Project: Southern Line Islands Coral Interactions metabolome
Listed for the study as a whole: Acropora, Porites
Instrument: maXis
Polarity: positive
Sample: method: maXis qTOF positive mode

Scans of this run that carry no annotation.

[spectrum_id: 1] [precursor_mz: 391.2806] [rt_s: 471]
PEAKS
1) 95.0503; 59%
2) 97.8886; 54%
3) 119.0827; 81%
4) 123.1214; 47%
5) 153.0293; 55%
6) 173.1059; 42%
7) 179.0694; 53%
8) 238.1069; 47%
9) 239.0845; 43%
10) 241.0088; 45%
11) 261.1445; 47%
12) 279.1208; 42%
13) 333.2116; 49%
14) 343.1884; 43%
15) 344.2076; 76%
16) 389.1595; 43%
17) 389.2483; 100%
18) 389.3030; 45%

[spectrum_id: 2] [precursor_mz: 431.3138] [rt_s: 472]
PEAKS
1) 123.0154; 37%
2) 125.0992; 39%
3) 137.0546; 33%
4) 161.1383; 29%
5) 173.0536; 30%
6) 178.0401; 30%
7) 223.0936; 32%
8) 254.1546; 36%
9) 276.9636; 39%
10) 283.0884; 29%
11) 338.9145; 32%
12) 341.1995; 30%
13) 370.8708; 30%
14) 371.2120; 33%
15) 371.2542; 34%
16) 391.1881; 35%
17) 429.2831; 49%
18) 431.3127; 100%

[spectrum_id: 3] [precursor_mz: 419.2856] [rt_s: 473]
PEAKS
1) 52.9368; 53%
2) 109.0663; 51%
3) 109.1037; 50%
4) 123.0792; 42%
5) 123.1344; 46%
6) 193.2030; 44%
7) 197.0760; 44%
8) 199.0339; 52%
9) 210.0835; 45%
10) 218.9125; 44%
11) 265.1866; 45%
12) 275.1576; 42%
13) 277.1818; 46%
14) 357.1548; 47%
15) 363.1719; 42%
16) 417.2650; 71%
17) 417.2910; 100%
18) 417.3480; 42%

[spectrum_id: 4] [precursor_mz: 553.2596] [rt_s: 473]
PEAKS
1) 92.9469; 19%
2) 109.0663; 22%
3) 167.0992; 21%
4) 175.1306; 20%
5) 253.1430; 19%
6) 293.2064; 22%
7) 307.1088; 18%
8) 309.1212; 18%
9) 354.2382; 18%
10) 363.2515; 18%
11) 386.3645; 22%
12) 395.1537; 18%
13) 437.3388; 21%
14) 493.3123; 26%
15) 551.2759; 19%
16) 551.3724; 22%
17) 551.5957; 24%
18) 553.2543; 100%

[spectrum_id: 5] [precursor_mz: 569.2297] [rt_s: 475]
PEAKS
1) 107.9694; 68%
2) 125.0966; 81%
3) 177.1670; 100%
4) 188.0396; 69%
5) 191.1088; 81%
6) 211.0942; 71%
7) 221.1116; 69%
8) 265.1766; 71%
9) 311.2943; 69%
10) 348.8529; 69%
11) 381.2483; 97%
12) 399.8278; 76%
13) 424.8298; 92%
14) 441.3182; 80%
15) 446.2489; 75%
16) 488.8483; 73%
17) 514.3165; 85%
18) 547.8180; 86%

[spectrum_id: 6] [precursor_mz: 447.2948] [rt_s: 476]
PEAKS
1) 111.0814; 75%
2) 123.0470; 85%
3) 151.1074; 71%
4) 170.1308; 71%
5) 181.0991; 83%
6) 200.9282; 76%
7) 211.0887; 97%
8) 223.0951; 73%
9) 244.7618; 80%
10) 249.1098; 71%
11) 279.1904; 80%
12) 283.2423; 76%
13) 295.1798; 100%
14) 316.0641; 73%
15) 338.2733; 85%
16) 385.2310; 90%
17) 403.2584; 90%
18) 406.3017; 71%

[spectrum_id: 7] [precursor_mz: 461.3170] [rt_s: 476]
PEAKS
1) 93.0678; 58%
2) 135.1158; 55%
3) 165.8153; 76%
4) 184.0870; 68%
5) 216.1854; 58%
6) 224.1589; 55%
7) 225.1075; 64%
8) 233.9086; 62%
9) 235.9067; 55%
10) 250.1784; 82%
11) 259.0355; 63%
12) 294.1787; 63%
13) 316.1667; 55%
14) 375.2460; 56%
15) 403.3190; 78%
16) 418.4509; 56%
17) 459.2929; 60%
18) 459.3424; 100%

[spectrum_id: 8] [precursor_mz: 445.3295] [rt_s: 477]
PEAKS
1) 80.0878; 61%
2) 153.1327; 61%
3) 186.8846; 64%
4) 203.1010; 65%
5) 205.1113; 68%
6) 219.0659; 54%
7) 245.0766; 55%
8) 247.1624; 87%
9) 277.0530; 57%
10) 291.9132; 55%
11) 296.1520; 57%
12) 311.1826; 62%
13) 318.2230; 64%
14) 344.8468; 52%
15) 359.2837; 65%
16) 376.3143; 65%
17) 429.3018; 54%
18) 445.3265; 100%

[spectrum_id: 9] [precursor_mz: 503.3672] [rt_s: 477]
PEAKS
1) 164.1563; 47%
2) 179.0773; 41%
3) 189.1196; 38%
4) 195.1391; 39%
5) 220.1336; 34%
6) 220.1691; 40%
7) 241.1973; 36%
8) 289.1375; 35%
9) 291.1656; 36%
10) 293.1694; 37%
11) 296.2034; 36%
12) 403.2068; 47%
13) 417.2999; 36%
14) 417.3771; 39%
15) 425.3274; 37%
16) 501.3112; 35%
17) 501.3797; 44%
18) 503.3699; 100%

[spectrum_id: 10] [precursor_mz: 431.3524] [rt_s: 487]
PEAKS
1) 120.0840; 80%
2) 137.1386; 91%
3) 140.9145; 98%
4) 158.9604; 87%
5) 177.0934; 80%
6) 190.1092; 85%
7) 207.1002; 78%
8) 210.0724; 78%
9) 220.9319; 87%
10) 221.1124; 84%
11) 223.0670; 100%
12) 272.2836; 85%
13) 277.0997; 80%
14) 277.1295; 85%
15) 291.1543; 96%
16) 311.2988; 85%
17) 387.2892; 87%
18) 429.3102; 80%

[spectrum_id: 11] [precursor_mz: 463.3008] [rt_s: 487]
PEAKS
1) 151.0685; 45%
2) 203.1040; 54%
3) 249.1879; 42%
4) 261.1255; 44%
5) 271.2074; 41%
6) 277.1427; 48%
7) 281.1598; 62%
8) 291.1523; 47%
9) 317.1874; 44%
10) 345.3130; 51%
11) 347.2574; 52%
12) 349.1761; 66%
13) 371.2277; 49%
14) 401.1675; 46%
15) 419.3560; 43%
16) 461.3112; 78%
17) 461.3618; 55%
18) 463.2969; 100%

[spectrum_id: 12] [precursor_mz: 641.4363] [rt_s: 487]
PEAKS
1) 162.1050; 36%
2) 166.1285; 31%
3) 175.1390; 32%
4) 185.0852; 41%
5) 188.1030; 29%
6) 262.1138; 29%
7) 369.0948; 32%
8) 376.3226; 42%
9) 389.2384; 31%
10) 422.2430; 29%
11) 469.3125; 31%
12) 505.1425; 31%
13) 515.3525; 31%
14) 522.0886; 30%
15) 620.4405; 31%
16) 638.4415; 30%
17) 639.4828; 42%
18) 641.4407; 100%

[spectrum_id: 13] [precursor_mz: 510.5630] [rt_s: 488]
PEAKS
1) 119.0873; 19%
2) 123.1194; 15%
3) 177.1626; 16%
4) 189.1310; 15%
5) 195.1396; 16%
6) 237.1073; 30%
7) 254.2770; 26%
8) 267.1260; 15%
9) 267.2302; 15%
10) 280.1698; 15%
11) 280.8432; 17%
12) 286.3066; 25%
13) 287.3175; 15%
14) 309.1993; 15%
15) 325.2351; 15%
16) 367.0600; 15%
17) 434.1288; 15%
18) 510.5588; 100%

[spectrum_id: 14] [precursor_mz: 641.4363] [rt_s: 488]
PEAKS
1) 117.0889; 81%
2) 186.1235; 89%
3) 237.1073; 85%
4) 261.1548; 89%
5) 265.1616; 98%
6) 273.1911; 92%
7) 283.0522; 100%
8) 322.1662; 87%
9) 323.2567; 91%
10) 333.1833; 100%
11) 335.1881; 89%
12) 367.2125; 91%
13) 445.3265; 81%
14) 468.1539; 81%
15) 498.9488; 79%
16) 513.3129; 89%
17) 639.4492; 87%
18) 639.8763; 81%

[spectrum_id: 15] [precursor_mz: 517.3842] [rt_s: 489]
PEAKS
1) 123.1202; 32%
2) 165.0939; 34%
3) 167.0715; 31%
4) 183.0602; 30%
5) 199.0936; 30%
6) 199.2172; 49%
7) 205.0804; 30%
8) 235.1255; 34%
9) 272.1296; 29%
10) 345.2801; 31%
11) 349.1260; 30%
12) 364.2854; 35%
13) 431.3858; 29%
14) 455.4044; 31%
15) 457.1816; 31%
16) 498.3310; 32%
17) 515.3362; 100%
18) 517.3876; 73%

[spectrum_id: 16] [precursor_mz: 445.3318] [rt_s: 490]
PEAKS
1) 107.9636; 48%
2) 133.1062; 67%
3) 137.1293; 59%
4) 161.0556; 54%
5) 175.1047; 60%
6) 177.1650; 65%
7) 214.9147; 48%
8) 250.1159; 51%
9) 291.2237; 56%
10) 300.2354; 53%
11) 355.2513; 49%
12) 368.3725; 48%
13) 376.3224; 64%
14) 385.2865; 58%
15) 391.2673; 51%
16) 399.2285; 59%
17) 399.2803; 54%
18) 445.3298; 100%

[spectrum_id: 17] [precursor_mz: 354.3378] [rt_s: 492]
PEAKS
1) 95.0892; 72%
2) 97.0672; 45%
3) 109.0982; 37%
4) 116.9831; 38%
5) 121.1001; 37%
6) 123.1059; 40%
7) 125.1281; 45%
8) 133.1037; 100%
9) 135.1135; 57%
10) 139.1174; 45%
11) 153.0908; 38%
12) 153.1253; 37%
13) 161.1307; 39%
14) 179.1810; 36%
15) 306.1821; 47%
16) 316.2342; 38%
17) 335.2473; 48%
18) 352.3942; 44%

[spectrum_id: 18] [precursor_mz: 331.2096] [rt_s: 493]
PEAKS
1) 120.9929; 29%
2) 123.0419; 30%
3) 134.1010; 29%
4) 156.0950; 37%
5) 167.1071; 29%
6) 169.9726; 35%
7) 175.0363; 35%
8) 185.1093; 34%
9) 187.1486; 32%
10) 188.1055; 33%
11) 223.1024; 29%
12) 247.1561; 33%
13) 272.1223; 40%
14) 275.1645; 31%
15) 289.1415; 47%
16) 307.1685; 29%
17) 329.1902; 39%
18) 331.2067; 100%

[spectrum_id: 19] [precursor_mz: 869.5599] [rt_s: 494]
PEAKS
1) 158.9663; 15%
2) 226.9521; 24%
3) 339.2765; 14%
4) 388.9347; 13%
5) 407.3167; 17%
6) 473.9487; 15%
7) 492.5959; 14%
8) 515.3371; 13%
9) 517.2003; 13%
10) 519.3072; 15%
11) 553.2512; 100%
12) 554.2585; 18%
13) 555.1326; 14%
14) 569.2426; 18%
15) 667.2668; 13%
16) 671.8608; 13%
17) 731.7661; 14%
18) 755.1060; 14%

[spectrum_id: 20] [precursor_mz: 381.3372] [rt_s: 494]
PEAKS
1) 96.0890; 87%
2) 107.0840; 87%
3) 109.0661; 96%
4) 109.1030; 78%
5) 121.0999; 84%
6) 123.0813; 100%
7) 123.1166; 82%
8) 124.0503; 80%
9) 136.1331; 80%
10) 149.9667; 82%
11) 174.1440; 87%
12) 177.9919; 87%
13) 190.0893; 96%
14) 233.1357; 85%
15) 251.1169; 80%
16) 271.0983; 80%
17) 285.2552; 85%
18) 371.2034; 80%

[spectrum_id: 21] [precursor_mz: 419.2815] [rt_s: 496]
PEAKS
1) 121.1033; 34%
2) 135.0557; 44%
3) 137.0173; 33%
4) 137.0965; 31%
5) 149.1274; 33%
6) 150.1109; 31%
7) 154.0849; 33%
8) 162.9502; 35%
9) 227.1009; 36%
10) 227.1729; 40%
11) 249.0308; 33%
12) 302.0725; 33%
13) 320.1538; 31%
14) 321.2016; 35%
15) 361.2443; 31%
16) 417.2512; 62%
17) 417.2820; 40%
18) 419.2763; 100%

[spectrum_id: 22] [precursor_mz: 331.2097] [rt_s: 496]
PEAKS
1) 92.0626; 41%
2) 101.9489; 38%
3) 108.0565; 50%
4) 111.1171; 37%
5) 124.1183; 49%
6) 135.0789; 43%
7) 145.1032; 45%
8) 161.9883; 49%
9) 173.0090; 58%
10) 179.0800; 37%
11) 256.1575; 36%
12) 268.1478; 43%
13) 277.1358; 46%
14) 287.3270; 38%
15) 291.1587; 48%
16) 293.0569; 37%
17) 316.2767; 44%
18) 331.2063; 100%

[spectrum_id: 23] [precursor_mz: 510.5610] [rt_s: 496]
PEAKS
1) 149.1298; 12%
2) 151.1466; 9%
3) 179.1811; 14%
4) 195.1001; 9%
5) 197.1125; 8%
6) 201.1314; 10%
7) 235.1309; 9%
8) 235.9893; 9%
9) 259.2053; 9%
10) 282.3126; 17%
11) 283.3228; 8%
12) 295.1354; 11%
13) 297.1768; 9%
14) 333.2914; 10%
15) 339.2771; 9%
16) 349.1625; 9%
17) 507.3301; 12%
18) 510.5594; 100%

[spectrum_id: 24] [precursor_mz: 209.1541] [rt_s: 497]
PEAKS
1) 95.0871; 98%
2) 109.0643; 100%
3) 119.8941; 71%
4) 123.0197; 95%
5) 131.0884; 34%
6) 162.0110; 93%

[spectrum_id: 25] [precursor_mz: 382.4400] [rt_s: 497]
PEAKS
1) 99.0578; 26%
2) 117.0713; 45%
3) 123.0771; 21%
4) 123.1125; 22%
5) 124.0462; 28%
6) 137.0522; 28%
7) 137.0941; 21%
8) 139.1126; 23%
9) 151.1490; 21%
10) 154.0774; 20%
11) 155.0003; 21%
12) 191.1807; 28%
13) 229.1660; 22%
14) 251.1320; 28%
15) 285.2154; 23%
16) 295.1988; 21%
17) 331.2162; 27%
18) 382.4401; 100%

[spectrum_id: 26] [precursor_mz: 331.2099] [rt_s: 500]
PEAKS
1) 107.0843; 29%
2) 109.0665; 30%
3) 133.0969; 26%
4) 139.0071; 41%
5) 187.1160; 24%
6) 215.1218; 33%
7) 219.0572; 25%
8) 245.8001; 24%
9) 263.1426; 39%
10) 268.1024; 34%
11) 272.2506; 31%
12) 279.2240; 29%
13) 281.2231; 32%
14) 291.1895; 38%
15) 298.7300; 25%
16) 328.3936; 32%
17) 329.2454; 24%
18) 331.2066; 100%

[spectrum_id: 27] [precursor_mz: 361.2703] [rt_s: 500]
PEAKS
1) 93.0680; 49%
2) 111.0459; 48%
3) 115.0687; 45%
4) 118.0901; 60%
5) 161.0929; 49%
6) 180.0776; 45%
7) 184.1278; 47%
8) 189.0486; 63%
9) 196.1331; 61%
10) 203.1095; 49%
11) 264.2027; 59%
12) 273.0196; 55%
13) 279.2140; 100%
14) 295.1904; 86%
15) 313.2110; 63%
16) 359.2021; 48%
17) 359.3216; 67%
18) 361.2747; 49%

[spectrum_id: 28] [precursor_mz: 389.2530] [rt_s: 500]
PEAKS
1) 111.0794; 20%
2) 122.1032; 20%
3) 123.0773; 20%
4) 158.0808; 25%
5) 215.1247; 21%
6) 218.0920; 24%
7) 235.1281; 25%
8) 257.0663; 20%
9) 281.1162; 21%
10) 291.2098; 24%
11) 299.2227; 24%
12) 303.2222; 22%
13) 327.6763; 19%
14) 338.1968; 21%
15) 372.3251; 22%
16) 387.2326; 34%
17) 387.3791; 19%
18) 389.2477; 100%

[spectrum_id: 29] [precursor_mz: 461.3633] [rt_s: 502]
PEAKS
1) 124.0551; 48%
2) 161.1332; 44%
3) 175.1124; 49%
4) 183.0651; 39%
5) 193.0871; 35%
6) 233.0785; 36%
7) 277.0994; 35%
8) 345.2830; 44%
9) 371.3116; 44%
10) 373.3385; 39%
11) 374.3477; 37%
12) 401.3106; 100%
13) 431.3207; 37%
14) 435.2150; 38%
15) 437.1354; 40%
16) 443.3508; 92%
17) 444.3348; 36%
18) 459.3450; 67%

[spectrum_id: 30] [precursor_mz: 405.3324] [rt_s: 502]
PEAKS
1) 108.0441; 50%
2) 109.0498; 37%
3) 122.0582; 34%
4) 125.1392; 32%
5) 134.8823; 32%
6) 164.1023; 59%
7) 169.0579; 34%
8) 178.1200; 84%
9) 222.1789; 32%
10) 222.9776; 32%
11) 250.1742; 100%
12) 251.1763; 33%
13) 287.1482; 36%
14) 327.2331; 33%
15) 403.2378; 48%
16) 403.2946; 33%
17) 403.3279; 46%
18) 405.3362; 77%

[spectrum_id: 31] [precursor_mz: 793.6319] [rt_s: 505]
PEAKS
1) 164.1043; 16%
2) 178.1227; 13%
3) 184.0749; 33%
4) 206.1507; 11%
5) 220.1682; 17%
6) 221.1730; 100%
7) 222.1803; 27%
8) 223.1801; 10%
9) 236.1594; 20%
10) 249.2068; 11%
11) 250.1783; 82%
12) 251.1805; 20%
13) 264.1706; 10%
14) 266.1720; 19%
15) 267.1728; 14%
16) 362.2996; 40%
17) 408.3059; 39%
18) 790.5567; 12%

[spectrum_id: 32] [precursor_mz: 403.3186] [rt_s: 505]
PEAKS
1) 123.0509; 36%
2) 124.0531; 39%
3) 149.1325; 39%
4) 167.1460; 42%
5) 188.0867; 42%
6) 251.1338; 36%
7) 260.9584; 36%
8) 261.1465; 36%
9) 263.2398; 36%
10) 269.1367; 39%
11) 289.1792; 38%
12) 299.2293; 37%
13) 315.1752; 44%
14) 335.1478; 37%
15) 347.1946; 38%
16) 349.2410; 36%
17) 401.2993; 58%
18) 403.3206; 100%

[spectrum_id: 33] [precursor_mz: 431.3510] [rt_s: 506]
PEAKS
1) 123.1149; 38%
2) 168.0762; 35%
3) 179.1042; 34%
4) 206.0219; 36%
5) 209.1217; 38%
6) 225.9240; 43%
7) 264.1674; 36%
8) 278.1511; 36%
9) 297.0574; 36%
10) 298.3142; 38%
11) 331.1807; 35%
12) 339.2779; 40%
13) 345.2725; 34%
14) 346.2088; 41%
15) 347.2799; 36%
16) 429.3272; 77%
17) 429.3579; 38%
18) 431.3490; 100%

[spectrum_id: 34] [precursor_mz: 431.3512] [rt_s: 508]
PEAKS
1) 111.0080; 21%
2) 139.1127; 23%
3) 164.1237; 21%
4) 177.8303; 24%
5) 183.0355; 23%
6) 210.1761; 19%
7) 221.1151; 24%
8) 251.2910; 22%
9) 263.1650; 20%
10) 272.2143; 23%
11) 289.1652; 20%
12) 293.1829; 24%
13) 345.2127; 21%
14) 362.2891; 20%
15) 362.3270; 22%
16) 372.3171; 21%
17) 429.3126; 22%
18) 431.3471; 100%

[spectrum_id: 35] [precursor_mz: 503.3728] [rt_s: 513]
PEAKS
1) 109.0268; 29%
2) 123.0793; 28%
3) 135.0484; 35%
4) 163.1148; 35%
5) 177.1275; 29%
6) 207.1008; 29%
7) 263.1647; 31%
8) 301.2045; 28%
9) 302.1621; 29%
10) 316.2586; 29%
11) 318.1977; 28%
12) 341.1843; 30%
13) 413.2717; 31%
14) 415.3711; 29%
15) 443.3617; 36%
16) 447.2591; 31%
17) 485.3917; 32%
18) 501.3889; 100%

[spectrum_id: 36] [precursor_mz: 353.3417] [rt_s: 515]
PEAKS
1) 105.0694; 61%
2) 107.0617; 67%
3) 107.0865; 49%
4) 114.9856; 48%
5) 123.1184; 76%
6) 125.1350; 43%
7) 127.0189; 44%
8) 131.0863; 47%
9) 148.1207; 48%
10) 149.1276; 52%
11) 151.1469; 100%
12) 156.0008; 48%
13) 158.9680; 46%
14) 170.9655; 49%
15) 185.1205; 47%
16) 191.1728; 49%
17) 245.1143; 54%
18) 275.2046; 63%

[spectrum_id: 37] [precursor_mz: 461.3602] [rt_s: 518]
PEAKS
1) 151.0706; 47%
2) 193.0858; 62%
3) 225.2179; 49%
4) 265.2028; 58%
5) 302.8683; 48%
6) 304.9987; 49%
7) 325.1764; 52%
8) 362.2697; 48%
9) 373.3543; 58%
10) 375.2450; 48%
11) 375.3209; 57%
12) 402.3314; 51%
13) 404.2580; 52%
14) 458.4063; 49%
15) 458.4745; 76%
16) 459.3434; 100%
17) 459.4168; 67%
18) 461.3647; 55%

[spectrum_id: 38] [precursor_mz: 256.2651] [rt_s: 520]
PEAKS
1) 93.0717; 28%
2) 94.0110; 37%
3) 97.1181; 35%
4) 98.0954; 100%
5) 111.1132; 33%
6) 117.0627; 31%
7) 126.1341; 39%
8) 139.0750; 35%
9) 140.9213; 36%
10) 150.0889; 33%
11) 163.0767; 37%
12) 171.1057; 67%
13) 178.9893; 32%
14) 196.2032; 29%
15) 198.1225; 28%
16) 218.1711; 31%
17) 224.2424; 31%
18) 238.2535; 43%

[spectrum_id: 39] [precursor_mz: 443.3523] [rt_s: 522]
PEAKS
1) 109.0999; 10%
2) 115.0770; 11%
3) 164.9219; 9%
4) 169.1119; 11%
5) 200.0600; 10%
6) 209.0836; 10%
7) 219.1097; 11%
8) 220.1716; 11%
9) 323.2339; 12%
10) 335.1503; 12%
11) 345.2380; 12%
12) 400.7917; 10%
13) 401.2989; 10%
14) 429.2887; 10%
15) 441.2474; 11%
16) 441.3237; 12%
17) 441.3488; 14%
18) 443.3462; 100%

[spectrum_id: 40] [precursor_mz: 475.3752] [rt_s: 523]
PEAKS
1) 122.0788; 17%
2) 166.0562; 19%
3) 172.1161; 17%
4) 209.0030; 17%
5) 220.9461; 17%
6) 265.0795; 17%
7) 275.1212; 18%
8) 284.1572; 18%
9) 297.0392; 17%
10) 347.1600; 17%
11) 388.3425; 22%
12) 405.1908; 22%
13) 413.3308; 20%
14) 436.3190; 19%
15) 473.3279; 21%
16) 473.3965; 100%
17) 473.4922; 37%
18) 475.3681; 34%

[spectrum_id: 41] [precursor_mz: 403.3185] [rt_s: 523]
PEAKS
1) 104.1083; 83%
2) 121.0605; 72%
3) 139.1148; 72%
4) 175.1542; 70%
5) 181.0855; 64%
6) 184.8844; 64%
7) 195.0693; 63%
8) 229.1055; 86%
9) 250.1970; 73%
10) 256.9381; 63%
11) 263.1614; 81%
12) 285.1277; 64%
13) 343.2083; 67%
14) 345.2121; 75%
15) 387.2470; 88%
16) 401.2353; 72%
17) 401.3036; 100%
18) 403.3162; 66%

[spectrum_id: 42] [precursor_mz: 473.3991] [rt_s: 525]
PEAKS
1) 116.0557; 20%
2) 172.1166; 14%
3) 174.1132; 18%
4) 178.0749; 16%
5) 193.1151; 15%
6) 209.0814; 16%
7) 223.0877; 17%
8) 289.1352; 16%
9) 305.1734; 15%
10) 307.1132; 15%
11) 309.1640; 15%
12) 358.1872; 15%
13) 403.1833; 15%
14) 403.3232; 21%
15) 413.2364; 15%
16) 445.2799; 16%
17) 471.3776; 22%
18) 473.3972; 100%

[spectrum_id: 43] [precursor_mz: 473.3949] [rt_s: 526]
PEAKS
1) 161.0549; 18%
2) 172.1142; 17%
3) 214.0516; 20%
4) 265.1072; 20%
5) 277.8519; 23%
6) 291.1723; 21%
7) 293.2409; 17%
8) 343.1797; 19%
9) 356.9898; 18%
10) 359.1629; 17%
11) 362.1703; 22%
12) 363.3468; 20%
13) 420.8119; 25%
14) 427.2183; 17%
15) 431.3868; 20%
16) 448.8563; 18%
17) 471.3251; 27%
18) 473.3944; 100%

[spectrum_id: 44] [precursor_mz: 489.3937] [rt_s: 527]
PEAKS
1) 193.0840; 21%
2) 279.0974; 24%
3) 313.2012; 23%
4) 322.9411; 24%
5) 361.1519; 29%
6) 363.1723; 22%
7) 383.2454; 23%
8) 417.2212; 31%
9) 417.7878; 22%
10) 421.2162; 29%
11) 423.2208; 22%
12) 431.3280; 26%
13) 437.1895; 22%
14) 447.6722; 24%
15) 486.5002; 23%
16) 487.2892; 48%
17) 487.3766; 100%
18) 489.3962; 63%

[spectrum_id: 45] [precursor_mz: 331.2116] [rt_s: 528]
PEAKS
1) 91.0549; 100%
2) 123.0791; 75%
3) 123.1144; 96%
4) 163.0383; 33%
5) 168.1271; 63%
6) 169.0885; 78%
7) 185.0980; 49%
8) 200.1414; 18%
9) 226.1205; 75%
10) 229.1083; 75%
11) 237.1551; 57%
12) 270.1520; 49%
13) 273.0746; 31%
14) 278.1200; 90%
15) 285.1979; 84%
16) 290.1875; 57%
17) 308.1941; 75%

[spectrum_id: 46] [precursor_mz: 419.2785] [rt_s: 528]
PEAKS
1) 107.0840; 46%
2) 109.0994; 47%
3) 123.0460; 56%
4) 137.1591; 55%
5) 149.1416; 48%
6) 161.0216; 54%
7) 180.9622; 44%
8) 193.0811; 49%
9) 279.1599; 43%
10) 332.2523; 58%
11) 333.2107; 49%
12) 345.0085; 45%
13) 371.2416; 44%
14) 389.2212; 43%
15) 393.2722; 49%
16) 417.2915; 62%
17) 417.3355; 53%
18) 419.2819; 100%

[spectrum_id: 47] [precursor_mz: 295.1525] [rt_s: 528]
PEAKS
1) 91.0074; 30%
2) 93.0715; 38%
3) 94.0726; 58%
4) 116.0997; 34%
5) 137.0402; 32%
6) 137.0938; 36%
7) 153.0855; 34%
8) 177.1272; 33%
9) 183.7790; 31%
10) 187.0256; 30%
11) 211.1317; 31%
12) 224.8951; 36%
13) 236.1325; 50%
14) 256.2566; 100%
15) 256.3033; 39%
16) 271.0229; 30%
17) 271.1277; 29%
18) 275.0912; 29%

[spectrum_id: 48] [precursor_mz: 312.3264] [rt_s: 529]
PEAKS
1) 109.1080; 33%
2) 123.1191; 30%
3) 128.1087; 39%
4) 132.0656; 36%
5) 137.0942; 41%
6) 142.0670; 36%
7) 151.0806; 49%
8) 154.0700; 32%
9) 157.0613; 36%
10) 181.1608; 33%
11) 201.9764; 31%
12) 206.0958; 41%
13) 220.2192; 37%
14) 224.9584; 28%
15) 238.9953; 34%
16) 252.2827; 34%
17) 266.1926; 31%
18) 312.3230; 100%

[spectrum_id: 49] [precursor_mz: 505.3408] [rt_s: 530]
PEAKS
1) 98.0344; 17%
2) 163.1073; 21%
3) 165.0500; 19%
4) 165.1037; 22%
5) 191.1450; 17%
6) 203.0981; 31%
7) 290.2527; 22%
8) 291.2267; 36%
9) 337.3370; 18%
10) 347.2125; 17%
11) 433.2740; 19%
12) 439.1935; 33%
13) 447.3733; 20%
14) 503.2952; 30%
15) 503.3353; 26%
16) 503.3740; 45%
17) 503.4041; 53%
18) 505.3342; 100%

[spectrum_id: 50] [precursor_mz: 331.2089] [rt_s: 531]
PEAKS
1) 119.0849; 34%
2) 124.9947; 31%
3) 145.0985; 31%
4) 155.0624; 35%
5) 177.9420; 23%
6) 204.1292; 23%
7) 217.0880; 29%
8) 226.1363; 30%
9) 271.1778; 19%
10) 271.9420; 12%
11) 284.1948; 23%
12) 311.3198; 23%
13) 315.1099; 18%
14) 329.1970; 26%
15) 331.2058; 100%

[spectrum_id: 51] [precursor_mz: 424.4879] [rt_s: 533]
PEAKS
1) 107.0863; 16%
2) 137.0920; 19%
3) 137.1377; 31%
4) 138.0864; 19%
5) 151.1516; 17%
6) 165.0654; 16%
7) 207.9229; 18%
8) 229.2687; 18%
9) 233.2336; 20%
10) 251.0861; 17%
11) 263.1232; 30%
12) 307.0815; 17%
13) 336.1064; 16%
14) 339.2115; 16%
15) 385.2002; 17%
16) 387.3164; 16%
17) 406.3102; 17%
18) 424.4835; 100%

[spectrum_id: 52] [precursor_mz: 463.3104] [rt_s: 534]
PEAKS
1) 111.0521; 45%
2) 121.1026; 45%
3) 122.9249; 50%
4) 153.1303; 47%
5) 167.1098; 46%
6) 171.0591; 51%
7) 193.0847; 42%
8) 205.1256; 44%
9) 269.2245; 48%
10) 319.2109; 43%
11) 323.1416; 51%
12) 323.1810; 50%
13) 335.2255; 47%
14) 338.1785; 53%
15) 351.1812; 48%
16) 363.3015; 50%
17) 461.2770; 100%
18) 461.3696; 74%

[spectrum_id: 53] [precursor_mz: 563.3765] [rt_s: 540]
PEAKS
1) 121.0620; 16%
2) 149.1370; 18%
3) 161.0952; 17%
4) 177.0904; 15%
5) 179.1224; 17%
6) 223.1409; 15%
7) 226.9481; 26%
8) 246.1556; 15%
9) 329.1871; 15%
10) 339.2220; 15%
11) 347.6908; 15%
12) 431.3781; 17%
13) 475.3804; 18%
14) 520.5718; 17%
15) 542.4700; 16%
16) 561.3465; 25%
17) 561.4376; 24%
18) 563.3751; 100%

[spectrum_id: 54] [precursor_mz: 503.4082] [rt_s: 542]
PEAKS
1) 166.9584; 19%
2) 185.2264; 17%
3) 187.1083; 15%
4) 216.9273; 17%
5) 227.0806; 16%
6) 293.1396; 16%
7) 293.2350; 14%
8) 394.3291; 17%
9) 415.3957; 17%
10) 417.4028; 15%
11) 443.3508; 15%
12) 444.3488; 15%
13) 459.2824; 15%
14) 485.3958; 49%
15) 500.4091; 16%
16) 501.3277; 16%
17) 501.3884; 44%
18) 503.4118; 100%

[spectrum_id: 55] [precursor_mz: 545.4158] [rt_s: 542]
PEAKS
1) 101.0789; 23%
2) 153.0532; 25%
3) 165.0659; 28%
4) 167.0742; 28%
5) 191.8838; 23%
6) 267.1230; 22%
7) 276.1601; 24%
8) 345.1657; 24%
9) 381.1455; 24%
10) 387.2900; 23%
11) 439.7833; 24%
12) 457.4160; 25%
13) 485.3984; 28%
14) 488.3555; 23%
15) 543.2930; 24%
16) 543.3965; 100%
17) 543.4382; 70%
18) 545.4156; 49%

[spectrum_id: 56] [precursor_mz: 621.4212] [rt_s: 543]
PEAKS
1) 109.1083; 32%
2) 123.0423; 32%
3) 133.0628; 35%
4) 151.1545; 30%
5) 209.1508; 36%
6) 216.9177; 31%
7) 221.1217; 59%
8) 265.1035; 32%
9) 295.1160; 32%
10) 303.2334; 30%
11) 316.2069; 33%
12) 373.2752; 41%
13) 443.3550; 46%
14) 493.2659; 33%
15) 510.5528; 31%
16) 619.3875; 64%
17) 619.4596; 79%
18) 621.4192; 100%

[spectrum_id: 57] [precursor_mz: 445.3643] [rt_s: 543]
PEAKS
1) 139.0753; 34%
2) 169.0167; 30%
3) 176.1228; 29%
4) 184.8903; 35%
5) 197.0877; 29%
6) 221.1124; 30%
7) 225.7684; 36%
8) 293.1493; 30%
9) 335.1987; 33%
10) 357.2648; 29%
11) 378.2206; 29%
12) 386.2794; 29%
13) 391.3264; 32%
14) 429.3065; 32%
15) 443.2617; 28%
16) 443.3095; 42%
17) 443.3511; 89%
18) 445.3605; 100%

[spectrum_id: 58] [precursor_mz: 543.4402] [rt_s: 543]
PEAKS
1) 123.8625; 20%
2) 193.0791; 19%
3) 198.0808; 19%
4) 222.1169; 23%
5) 223.0849; 18%
6) 230.1558; 18%
7) 303.2260; 21%
8) 305.1655; 18%
9) 343.2118; 18%
10) 383.3044; 18%
11) 394.1742; 18%
12) 419.2811; 20%
13) 473.2012; 19%
14) 512.3253; 18%
15) 540.8361; 23%
16) 541.3732; 20%
17) 541.4203; 33%
18) 543.4341; 100%

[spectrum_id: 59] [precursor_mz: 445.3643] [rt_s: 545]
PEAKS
1) 107.9716; 28%
2) 121.1045; 24%
3) 147.0468; 29%
4) 149.1322; 24%
5) 193.1008; 24%
6) 229.1932; 26%
7) 261.1830; 22%
8) 275.1281; 22%
9) 277.2252; 34%
10) 288.0966; 24%
11) 290.1339; 21%
12) 291.2095; 21%
13) 315.2827; 23%
14) 333.1990; 21%
15) 379.1727; 22%
16) 386.2145; 27%
17) 443.3138; 31%
18) 445.3656; 100%

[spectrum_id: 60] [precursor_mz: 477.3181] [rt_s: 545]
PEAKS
1) 104.9958; 23%
2) 125.0813; 27%
3) 177.0561; 23%
4) 184.0790; 30%
5) 193.0787; 45%
6) 254.0624; 26%
7) 293.1351; 34%
8) 311.1860; 30%
9) 322.2439; 24%
10) 363.1798; 24%
11) 375.2954; 26%
12) 387.3295; 39%
13) 403.2963; 25%
14) 458.8842; 28%
15) 474.3659; 40%
16) 475.2899; 100%
17) 475.3735; 42%
18) 477.3174; 39%
